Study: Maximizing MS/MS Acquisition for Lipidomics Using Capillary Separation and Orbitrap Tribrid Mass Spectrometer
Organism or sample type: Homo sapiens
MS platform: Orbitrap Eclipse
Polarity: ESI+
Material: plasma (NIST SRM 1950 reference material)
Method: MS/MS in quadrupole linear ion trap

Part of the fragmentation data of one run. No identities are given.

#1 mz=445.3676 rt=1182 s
strong (>30%): 203.1250 204.1151 359.0150 427.3141
medium (5-30%): 56.9911 71.0401 72.9870 81.0930 91.0461 139.1060 140.0820 149.0260 151.0551 165.0661 167.0211 177.1421 185.1351 186.1820 221.0270 225.0190 241.0430 297.1380 298.2260 325.0180 326.2590 340.9790 354.2851 410.3011

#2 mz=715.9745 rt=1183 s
strong (>30%): 356.6551 384.7000 426.7800 468.7780 483.8210 490.0440 510.9731 514.9720 542.8240 579.0110 606.0840
medium (5-30%): 212.1340 384.1220 399.8141 400.8950 425.7890 440.9490 441.9991 469.1650 495.8880 514.5980 521.7510 534.0420 536.1230 536.8770 563.8860 564.8410 591.8201

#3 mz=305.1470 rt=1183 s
strong (>30%): 249.0510
medium (5-30%): 57.0031 69.1020 71.0000 81.0220 95.0640 109.1200 111.0940 112.0780 121.0560 123.0850 147.0041 164.0190 193.0770 245.1960
weak (<5%): 83.0271 132.9330 137.0080 145.0550 149.0630 161.0690 165.0011 173.0810 177.1400 199.2090 259.1790 263.1690 287.0291

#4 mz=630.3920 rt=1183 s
strong (>30%): 111.0340 490.0670
medium (5-30%): 61.9580 69.0741 73.9940 97.1050 110.1320 128.1400 141.9640 143.0761 144.0851 153.0900 154.0360 172.0830 312.2660 326.1530 327.2770 376.9321 393.7950 402.3780 435.0690 468.7050 491.3780 503.2930 534.2740 572.4150 614.3160 615.3320

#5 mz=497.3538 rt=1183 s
strong (>30%): 186.0110 443.2591
medium (5-30%): 102.1071 123.0510 166.0820 184.0920 204.0520 481.4200
weak (<5%): 74.0010 85.0560 103.1180 131.0661 185.0890 383.3300 386.9970 387.3281 439.4171 446.4680

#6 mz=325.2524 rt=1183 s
strong (>30%): 56.9611 68.9860 213.2231 269.1640
medium (5-30%): 54.9860 66.9640 71.0281 80.9830 85.0540 97.1070 109.0700 111.1170 123.1260 135.0390 137.0540 149.0610 163.1080 171.1620 185.1740 187.1030 199.0500 219.1030 227.1290 243.2140 255.1451 267.0940 269.7601 307.2900

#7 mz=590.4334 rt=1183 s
strong (>30%): 103.0410 104.0930 184.0990 412.2881 536.3760
medium (5-30%): 74.0820 123.0840 124.9801 141.1510 144.9550 197.1020 219.1240 225.9601 239.8560 327.1210 328.9361 367.2570 423.3710 424.3660 479.2680 480.2240 480.5450 507.3460 521.2480 556.4120 562.3970 574.2090 574.5240

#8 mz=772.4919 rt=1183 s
strong (>30%): 490.0110 534.0100
medium (5-30%): 68.9691 73.9581 83.0910 85.0150 111.1510 184.0571 216.1331 268.3380 728.3970
weak (<5%): 71.0311 98.0990 112.1141 126.1491 140.1300 154.1281 168.0960 182.1230 196.1971 224.2450 238.1570 239.0520 298.2470 312.3110 646.2051 660.1921 702.2310

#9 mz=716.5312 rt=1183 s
strong (>30%): 125.0710 184.0340 227.1840 397.1110 397.4550 415.1130 511.4450 681.5911
medium (5-30%): 68.9160 71.0440 83.0930 89.0281 96.9851 107.0791 111.1050 119.1050 133.0320 170.9680 189.0840 238.2631 469.8361 489.7140 490.0421 494.9321 534.0240 604.2930 606.9031 680.6870

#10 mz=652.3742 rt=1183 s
strong (>30%): 368.2891 369.3130 511.2641
medium (5-30%): 153.0660 165.0251 183.9731 201.9270 202.2410 203.0860 311.1111 324.1641 325.3990 394.2580 395.4120 403.3810 450.4830 479.1431 509.9801 512.0760 540.3460 551.3960 551.9280 581.5460 599.5491 602.6321 610.6021 634.2490 635.4010

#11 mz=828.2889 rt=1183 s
strong (>30%): 741.2820
medium (5-30%): 571.1241 613.1930 655.1511 740.2111 811.4240
weak (<5%): 183.9901 556.9611 557.8121 569.9790 585.0060 599.0450 612.1660 626.0790 627.0511 640.0090 641.0140 641.3420 654.2690 669.0731 669.4020 682.9921 697.1130 711.1270 712.2750 740.8160 755.1240 783.0360

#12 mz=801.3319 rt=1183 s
strong (>30%): 280.2290 306.2690
medium (5-30%): 109.1340 124.0480 184.0410 262.2231 263.2061 329.2780 740.2781 784.3251 785.3290
weak (<5%): 81.0100 123.1410 245.2160 251.1100 278.2560 281.1820 324.1390 328.3930 766.2470

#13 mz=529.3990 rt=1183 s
strong (>30%): 104.0790 184.0811
medium (5-30%): 105.0470 185.0190 512.3881
weak (<5%): 102.0770 229.1130 258.0840 347.3600 369.2640 495.3360

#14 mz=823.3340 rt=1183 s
strong (>30%): 83.0430 95.1320 109.0850 111.1120 123.1180 184.1100 240.2031 423.3990 490.1090 534.1711
medium (5-30%): 70.9890 98.0011 111.9400 137.1710 140.0880 180.0680 185.0531 212.2281 222.0731 236.0400 263.0851 294.1711 310.2450 340.1350 419.3291 433.2780 658.3370 787.6280

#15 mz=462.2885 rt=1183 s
strong (>30%): 358.9741 427.3351
medium (5-30%): 73.0311 91.0090 148.9460 167.0440 341.0201 429.0981
weak (<5%): 202.0370 216.0250 223.0990 225.0710 228.9561 279.0981 297.1390 311.2650 343.0360 358.3720 445.0830

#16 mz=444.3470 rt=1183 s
strong (>30%): 203.0981 204.1500 358.9610 427.2541
medium (5-30%): 56.9670 71.0591 73.0291 91.0490 139.0871 140.0420 149.0540 151.0910 165.0500 167.0311 177.0841 185.0511 186.0491 221.1431 225.0600 241.0880 242.1071 297.1460 298.2161 325.0470 326.2000 340.9770 354.2491 389.3040

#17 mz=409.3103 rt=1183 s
strong (>30%): 56.9711 298.1111 354.2411
medium (5-30%): 71.0420 97.1121 123.1360 154.0650 230.0050 240.9740 242.0710 258.1710 280.1210 297.1900 336.2990 353.2340 392.2281
weak (<5%): 57.9210 69.0301 83.0110 95.0461 98.9811 102.0210 107.1481 203.0111 257.1171 283.0861 335.9570 354.7941

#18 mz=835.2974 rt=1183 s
strong (>30%): 80.9591 95.0340 125.0740 184.1011 241.2000
medium (5-30%): 85.1180 85.9600 97.0480 107.1161 109.1460 123.1410 143.0791 183.1871 185.0571 235.1681 240.1310 262.2550 279.1081 306.3100 355.9211 358.0401 385.2250 584.1360 586.2971 766.2950 784.0870 784.4370 793.1930

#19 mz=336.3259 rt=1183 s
strong (>30%): 54.9190 57.0301 69.0210 81.0681 83.0070 95.0710 97.0840 109.0730 121.0540 123.0061 133.0970 135.0750 137.1000 301.2660 319.3500
medium (5-30%): 66.9731 71.0510 84.9520 89.1080 93.1231 100.0461 111.1460 114.0721 147.0840 149.1100 151.0220 161.0460 175.1051

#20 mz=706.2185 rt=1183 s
strong (>30%): 210.1561
medium (5-30%): 112.0330 126.1100 140.0410 154.1200 168.2130 184.1120 228.0881
weak (<5%): 69.0010 111.0650 182.2011 184.9231 193.1630 355.1750 358.0041 366.2991 385.7220 428.0640 441.0870 490.0440 533.9820 688.4860

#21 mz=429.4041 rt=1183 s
strong (>30%): 134.1570 203.1360 204.1620 231.0081 267.0970 281.0650 283.0001 299.0550
medium (5-30%): 71.0070 98.0421 116.1011 139.1100 185.1660 198.9770 205.1151 215.0070 216.0460 217.0040 228.9960 229.9960 232.9630 266.0861 297.1170 298.0290 348.9900 358.9951 365.1640 373.1660

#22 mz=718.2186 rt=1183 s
strong (>30%): 81.0570 95.0730 97.0431 123.1140 184.0310 222.0550 223.0450 240.2200 241.1600
medium (5-30%): 66.9891 69.9720 82.0861 83.1010 111.9860 124.0580 125.9980 137.1261 140.1780 164.9810 197.2400 414.3300 469.7431 544.9760 568.3141 580.7751 581.9320 609.0901 618.7940

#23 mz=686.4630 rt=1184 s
strong (>30%): 133.0950 267.0880 360.9900 571.6210
medium (5-30%): 73.0821 81.0520 111.0040 129.0600 135.0560 148.8930 167.1000 184.0721 221.2140 225.2580 226.0071 239.1900 251.0800 279.1760 297.0320 355.0330 357.0121 358.9800 359.8680 413.1150 429.1410 430.1420 431.1421 630.3710

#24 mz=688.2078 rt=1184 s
strong (>30%): 489.9900 491.0270
medium (5-30%): 68.9780 70.0820 83.0560 84.0110 97.1041 98.0520 111.1200 112.0871 123.1351 184.2071 185.2230 210.1390 211.2200 416.3470 534.1421 534.7590 535.2080
weak (<5%): 84.9391 108.9531 228.0390 326.9620 354.9601 361.7771 533.7890 645.2250 672.2501

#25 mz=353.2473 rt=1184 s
strong (>30%): 56.9771 88.0581 242.0271 298.1620
medium (5-30%): 57.9870 58.9670 68.9400 70.9940 81.0340 83.0760 85.0970 87.0041 95.0240 98.9400 100.0110 100.9920 101.9701 102.9720 110.9691 123.1181 189.0801 224.9651 240.9500 241.2840 270.2680 280.3300 297.1470 336.3340

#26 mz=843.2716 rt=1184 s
strong (>30%): 184.1201 323.1600 590.0410 672.2330
medium (5-30%): 71.0510 100.0961 167.0210 249.9660 374.4180 384.7200 419.0030 430.3810 440.1410 515.7490 571.8710 582.6230 584.2971 590.4170 624.4650 628.0861 633.9760 640.1080 661.5350 667.4460 670.1910 784.4821 808.2040 808.7200

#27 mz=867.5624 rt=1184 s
strong (>30%): 449.3741 467.2910
medium (5-30%): 84.0091 85.1170 97.0620 102.0450 174.8191 183.9950 193.9630 203.1011 285.1211 285.9780 337.1411 340.1220 409.2891 413.9830 467.7330 511.3590 518.3250 526.9760 581.3750 590.0180 659.9440 676.1520 723.2170 759.4980 833.7801 849.1841

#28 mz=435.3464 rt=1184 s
strong (>30%): 379.2631
medium (5-30%): 56.9250 71.0450 81.0270 83.1140 85.0321 109.0560 123.0490 149.0470 153.1110 265.0740 285.0700 323.2220 335.1541 399.4821 417.3110
weak (<5%): 69.0750 95.1240 97.0830 102.0681 119.1110 151.0180 163.1060 165.0720 179.2130 202.0750 375.2410 385.2050

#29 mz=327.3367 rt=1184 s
strong (>30%): 56.9571 221.1010 225.1000 239.0470
medium (5-30%): 57.9300 61.9060 68.9970 71.0550 73.0221 81.0620 84.0870 85.0581 95.0460 97.0430 99.0200 109.1430 111.1291 143.0801 204.1460 216.2160 229.0270 230.2601 233.9920 243.0670 271.2230 271.9581 282.2050 310.3260

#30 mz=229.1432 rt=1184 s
strong (>30%): 100.0831
medium (5-30%): 54.9561 68.9351 108.0710 114.1261 115.1031 150.9950
weak (<5%): 56.9800 82.9981 88.0230 95.0710 97.0630 109.0760 142.0260 159.0830 173.0801 201.0960 211.0251

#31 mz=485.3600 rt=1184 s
strong (>30%): 373.1511 429.2531
medium (5-30%): 317.1281
weak (<5%): 184.1120 202.0370

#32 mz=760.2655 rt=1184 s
strong (>30%): 155.1140 239.2640 282.2420
medium (5-30%): 70.9691 81.0540 85.0611 95.0940 137.0961 184.0401 256.2961 264.2040
weak (<5%): 69.0161 83.1111 97.0870 109.1050 123.1600 128.0181 221.2330 238.2341 300.2220

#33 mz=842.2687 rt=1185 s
strong (>30%): 183.9631 286.3210 628.2581 683.9830
medium (5-30%): 86.0240 125.0370 179.0971 219.1220 263.1460 321.1740 399.2920 517.9210 556.0100 572.0960 572.4670 584.9830 613.9120 614.3310 627.7911 644.1201 644.4340 658.2550 684.5171 740.2380 754.1860 782.1891 806.5051 824.3890

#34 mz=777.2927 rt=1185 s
strong (>30%): 282.2740
medium (5-30%): 81.0750 137.1170 155.0600 184.0611 185.0581 239.2070 468.7310 469.8491 511.9281 515.8740 579.9180 717.2861
weak (<5%): 82.9020 109.1350 150.9970 264.1461 300.1121 441.6850 476.2890 520.0710 526.8810 543.7130 566.1340 593.0410 606.8190 716.8420 759.3091

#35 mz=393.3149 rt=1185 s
strong (>30%): 253.2000 309.2850
medium (5-30%): 57.0451 71.0151 149.0161 149.9821 150.9870 201.2240 365.3360
weak (<5%): 72.0831 83.1110 95.0970 109.1281 197.0580 215.1230 281.2780 308.8031 337.1931

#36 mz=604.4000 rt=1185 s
strong (>30%): 525.3420 543.3901 587.3780
medium (5-30%): 74.0930 82.9391 86.0380 104.0800 184.1640 375.1851 413.0561 413.4720 424.3231 427.3200 431.1100 431.5240 441.4741 445.7411 469.2211 483.2570 487.1970 487.5310 490.0970 491.3080 525.8011 531.2671 531.6310 548.2830 586.5320

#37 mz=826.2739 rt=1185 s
strong (>30%): 183.9891
medium (5-30%): 97.1170 397.8320 468.2750 478.3820 575.2470 677.2380 694.6470 765.1971
weak (<5%): 122.9340 146.9940 190.9470 194.9921 342.0750 413.3790 442.3320 467.3810 469.1960 528.2120 560.3950 579.4110 585.9490 633.5700 687.6821 711.5860 741.1680 808.7150 817.3400

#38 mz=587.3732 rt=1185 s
strong (>30%): 375.1360 431.2190 469.4380 487.2580 525.4060 531.3351 543.4850 569.4031
medium (5-30%): 82.9961 103.0280 142.0210 197.0620 245.1461 275.0530 331.2900 345.2641 348.9871 357.2940 403.1381 413.2431 427.3020 445.2121 475.2390 487.7770 501.4980 513.3040 528.3670 544.0381

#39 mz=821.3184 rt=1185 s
strong (>30%): 85.0440 95.0561 109.0830 121.0050 149.0350 184.1290 247.3021 265.1831 286.1411 422.5110 463.1190 536.1951 638.2930 639.1140 762.5880 786.2361
medium (5-30%): 90.9900 107.0780 135.0720 152.1081 308.3840 356.2180 401.4141 423.2700 466.1920 484.1641 535.7860 601.2861

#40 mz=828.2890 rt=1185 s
strong (>30%): 184.0301 741.9550 756.2531 770.2420
medium (5-30%): 122.9561 280.1550 308.3831 352.0940 380.4081 426.9710 427.9791 444.3310 553.7000 572.7140 592.2090 599.8890 630.3770 642.0341 644.0900 644.4560 647.4980 657.3390 741.0010 742.3560 753.4350 783.3540 784.1360 812.4700

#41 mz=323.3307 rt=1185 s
strong (>30%): 54.9090 56.9551 66.9560 68.9581 71.0280 81.0990 82.9700 85.0060 95.1180 97.1010 109.0640 111.1140 122.9980 227.2110 267.1210 305.1920
medium (5-30%): 99.0100 121.1200 129.0470 135.1780 137.0110 177.1371 199.1861 211.0550 241.1170 253.2570 263.1960 281.2101

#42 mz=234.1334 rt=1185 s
strong (>30%): 111.0411 155.0240 173.0460 217.0881
medium (5-30%): 55.0230 56.9491 71.0850 83.0660 88.9440 101.0480 129.0410 147.0850 178.0430 199.0671
weak (<5%): 80.9440 96.0010 100.0680 107.0480 109.0131 114.0170 117.1190 121.9651 127.0061 135.0590 136.1771 146.0650 149.9470 192.0150

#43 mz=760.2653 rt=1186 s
strong (>30%): 155.1060 184.0960 239.2191 240.1910 282.2440 283.2491
medium (5-30%): 70.9890 81.0811 85.0420 95.0691 96.0630 108.9420 156.0831 184.9301 257.2391 301.1860
weak (<5%): 69.0351 83.0980 97.1000 124.1431 128.0720 137.0430 165.9411 221.2780 264.1220 265.2141 283.7591 300.0130

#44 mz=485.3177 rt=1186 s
strong (>30%): 373.2340 429.3290
medium (5-30%): 317.1631
weak (<5%): 184.1020

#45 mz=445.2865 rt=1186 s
strong (>30%): 185.0840 203.0950 204.1320 358.9260
medium (5-30%): 56.9091 71.0371 73.0201 91.0570 121.0930 139.0800 140.1230 149.0491 167.0490 186.0220 187.0531 223.0480 225.0200 233.1810 239.1100 325.0251 333.1731 341.0201 343.0760 389.2290 427.2510
weak (<5%): 123.1340 241.0871 295.1030

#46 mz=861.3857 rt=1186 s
strong (>30%): 74.0380 283.1490 310.2851
medium (5-30%): 81.0460 83.0970 95.0291 96.1350 99.0930 100.1390 101.9621 110.9510 123.0610 184.0371 227.1541 240.0350 282.1431 328.4021 329.1730 415.5110 429.2291 476.9420
weak (<5%): 109.0450 228.2381 267.2310 310.7440 462.3410 709.1581 794.2720

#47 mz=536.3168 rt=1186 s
strong (>30%): 286.2970 299.0500
medium (5-30%): 149.0121 166.9640 231.0590 281.0161 415.0410
weak (<5%): 71.0500 73.0070 85.0591 163.0070 211.0240 223.0730 239.1160 250.9570 268.2060 269.0201 298.2470 344.8480 358.8970 359.2310 503.1100

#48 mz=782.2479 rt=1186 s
strong (>30%): 184.0680
medium (5-30%): 184.8380 185.1461 413.3540
weak (<5%): 85.9771 124.9360 138.9910 273.2240 393.2440 647.5201 763.4520

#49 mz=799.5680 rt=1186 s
strong (>30%): 183.9940
medium (5-30%): 86.0650 441.3420
weak (<5%): 149.0281 413.3101 615.7280 780.3541 780.6830

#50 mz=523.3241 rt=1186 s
strong (>30%): 184.0530 185.0081 463.3190 505.4200
medium (5-30%): 105.0720 123.1210 340.2551 365.2970 403.2420 467.3200
weak (<5%): 56.9410 85.9490 88.1111 95.0450 97.0920 124.9770 146.9390 181.0510 187.0201 257.9601 285.0150 359.2031 381.2470 421.2550 446.4010 469.2161 477.2550 487.4571

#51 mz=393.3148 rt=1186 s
strong (>30%): 310.2550
medium (5-30%): 56.9210 71.0480 85.1071 149.9420 150.9930 253.1850 254.1400 309.3151 311.2320 366.2761
weak (<5%): 84.0230 88.9970 95.1300 123.0301 148.9770 176.9011 195.2001 201.1180 202.1631 216.2330
